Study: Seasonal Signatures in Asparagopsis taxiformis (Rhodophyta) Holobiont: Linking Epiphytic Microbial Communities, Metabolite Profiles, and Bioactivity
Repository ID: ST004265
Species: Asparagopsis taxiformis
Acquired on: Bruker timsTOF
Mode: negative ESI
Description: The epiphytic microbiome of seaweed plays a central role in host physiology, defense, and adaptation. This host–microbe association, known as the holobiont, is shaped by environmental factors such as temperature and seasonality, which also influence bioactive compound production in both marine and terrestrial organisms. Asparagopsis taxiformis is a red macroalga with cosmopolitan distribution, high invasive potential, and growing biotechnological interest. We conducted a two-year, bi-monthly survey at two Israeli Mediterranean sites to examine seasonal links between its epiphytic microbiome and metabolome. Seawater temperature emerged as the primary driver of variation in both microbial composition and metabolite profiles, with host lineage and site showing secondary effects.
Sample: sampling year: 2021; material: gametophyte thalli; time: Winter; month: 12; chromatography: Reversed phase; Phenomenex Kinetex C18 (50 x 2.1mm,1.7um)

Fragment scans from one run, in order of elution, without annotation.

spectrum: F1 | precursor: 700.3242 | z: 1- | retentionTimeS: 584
126.9039=1
216.9885=2
264.9885=2
284.9981=1
305.0001=6
312.2903=100
313.2946=21
314.3000=2
325.0132=1
369.3019=3
370.3055=2
405.0334=2
426.2817=2
436.2656=2
456.2693=9
457.2710=4
476.2751=20
477.2790=5
496.2813=14
497.2864=5
516.2871=12
517.2866=4
540.2691=6
560.2749=2
580.2837=2
641.5721=40
642.5767=11
643.5730=1
//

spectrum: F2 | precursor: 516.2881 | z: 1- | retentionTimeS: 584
126.9059=100
476.2787=71
//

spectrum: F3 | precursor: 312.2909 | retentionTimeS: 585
223.0635=100
//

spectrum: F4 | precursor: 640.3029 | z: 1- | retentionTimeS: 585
161.1008=71
281.2437=86
307.2624=86
312.2943=100
387.2809=79
//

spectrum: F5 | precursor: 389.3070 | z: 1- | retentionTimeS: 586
329.2883=100
//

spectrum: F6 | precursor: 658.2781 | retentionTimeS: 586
312.2931=100
313.2944=72
//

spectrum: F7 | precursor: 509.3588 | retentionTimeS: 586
363.1852=100
//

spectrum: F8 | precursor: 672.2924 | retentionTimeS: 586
282.2830=39
284.2602=100
285.2650=21
340.3289=12
448.2374=28
468.2520=13
488.2543=16
489.2617=14
593.3073=11
611.3302=9
//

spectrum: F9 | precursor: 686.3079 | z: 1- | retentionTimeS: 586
264.9906=9
312.2914=100
313.2935=19
456.2689=14
457.2692=5
476.2690=15
496.2587=10
496.2817=14
516.2916=20
517.2952=5
540.2598=5
641.5761=60
642.5789=27
//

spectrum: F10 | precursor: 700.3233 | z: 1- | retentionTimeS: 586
264.9900=5
284.9968=2
304.9932=2
305.0046=4
312.2540=1
312.2910=100
313.2947=22
314.2985=2
369.3024=4
405.0393=2
426.2790=3
427.2802=1
436.2670=1
437.2650=1
456.2695=8
457.2716=2
476.2755=17
477.2780=5
496.2832=13
497.2869=4
498.2914=1
516.2876=14
517.2914=3
540.2687=5
550.2869=1
641.5722=47
642.5760=11
//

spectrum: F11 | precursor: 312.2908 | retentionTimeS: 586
221.0666=100
//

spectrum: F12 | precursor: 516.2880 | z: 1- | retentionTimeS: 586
126.9054=91
187.0964=100
//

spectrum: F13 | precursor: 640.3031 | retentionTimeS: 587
161.0996=47
309.2797=33
312.2895=100
313.2910=34
//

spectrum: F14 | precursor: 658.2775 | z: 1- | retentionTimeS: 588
312.2891=100
//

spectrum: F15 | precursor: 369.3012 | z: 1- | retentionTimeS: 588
100.0108=100
//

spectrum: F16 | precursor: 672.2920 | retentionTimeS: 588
282.2809=23
284.2600=100
285.2643=19
428.2358=18
448.2449=36
449.2474=18
468.2524=14
488.2606=38
489.2639=20
512.2454=23
611.3234=16
//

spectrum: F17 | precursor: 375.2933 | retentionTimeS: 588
299.0431=100
//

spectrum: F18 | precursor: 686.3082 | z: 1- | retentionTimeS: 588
178.1995=7
312.2911=86
313.3001=19
456.2718=13
457.2738=8
476.2744=22
477.2770=12
496.2807=29
516.2824=35
517.2968=8
560.2760=7
641.5712=100
641.6168=13
642.5726=25
//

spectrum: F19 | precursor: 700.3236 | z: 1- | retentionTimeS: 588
264.9906=3
284.9982=3
294.7663=1
305.0043=8
312.2911=100
313.2949=20
314.2997=2
325.0093=2
369.2989=3
405.0357=2
426.2755=3
427.2813=2
436.2625=3
456.2675=7
457.2718=2
458.2776=1
476.2763=19
477.2771=2
496.2814=11
497.2890=4
497.3154=1
516.2890=16
517.2928=3
540.2723=6
541.2843=1
560.2794=1
580.2800=1
641.5729=62
642.5750=19
643.5679=1
//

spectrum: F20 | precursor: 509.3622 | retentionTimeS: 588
365.1450=75
433.2621=100
//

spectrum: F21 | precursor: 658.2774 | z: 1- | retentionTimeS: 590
130.9436=33
284.2608=100
312.2955=43
488.2571=39
//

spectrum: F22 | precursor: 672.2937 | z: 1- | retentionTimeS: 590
126.9046=13
264.9916=17
282.2787=37
283.2824=20
284.2585=100
285.2658=13
448.2451=19
488.2539=16
512.2397=21
//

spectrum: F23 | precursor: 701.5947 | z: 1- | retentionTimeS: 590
216.9891=3
264.9883=3
274.9916=1
284.9956=2
305.0060=4
305.9783=1
312.2913=100
313.2930=20
314.2970=3
369.3026=1
416.2570=2
426.2787=2
436.2642=4
456.2695=8
457.2721=4
463.0289=1
476.2759=18
477.2846=3
478.2827=1
496.2814=15
497.2891=4
516.2868=9
517.2921=4
540.2725=3
541.2806=1
560.2753=2
561.2780=1
568.3148=1
641.5734=72
642.2508=1
642.5762=34
643.4816=1
643.5715=9
//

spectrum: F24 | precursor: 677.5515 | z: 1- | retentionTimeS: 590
126.9059=100
//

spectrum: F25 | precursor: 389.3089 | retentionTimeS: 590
329.2867=100
330.2965=44
//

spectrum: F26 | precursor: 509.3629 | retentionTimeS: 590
433.2583=100
//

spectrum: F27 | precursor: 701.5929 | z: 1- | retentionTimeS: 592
264.9884=2
284.9976=1
305.0012=2
312.2914=100
313.2941=23
314.3014=3
315.3010=2
326.0118=2
387.2738=2
426.2810=2
436.2650=3
456.2679=8
457.2747=3
476.2748=15
477.2801=5
495.3504=2
496.2834=10
497.2858=3
516.2894=8
516.6127=2
517.2893=5
526.6258=2
540.2625=3
540.2751=4
641.5732=95
642.5753=48
643.0801=1
643.5741=13
//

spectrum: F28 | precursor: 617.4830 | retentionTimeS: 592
126.8382=15
126.9053=26
283.2649=84
284.2670=55
285.2706=12
363.1879=91
364.1813=25
364.1940=16
531.3731=100
532.3694=19
601.4236=21
601.4510=69
602.4587=31
617.4814=75
//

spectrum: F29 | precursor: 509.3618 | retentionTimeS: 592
126.9047=100
//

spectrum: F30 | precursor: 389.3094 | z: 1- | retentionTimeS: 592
329.2892=100
//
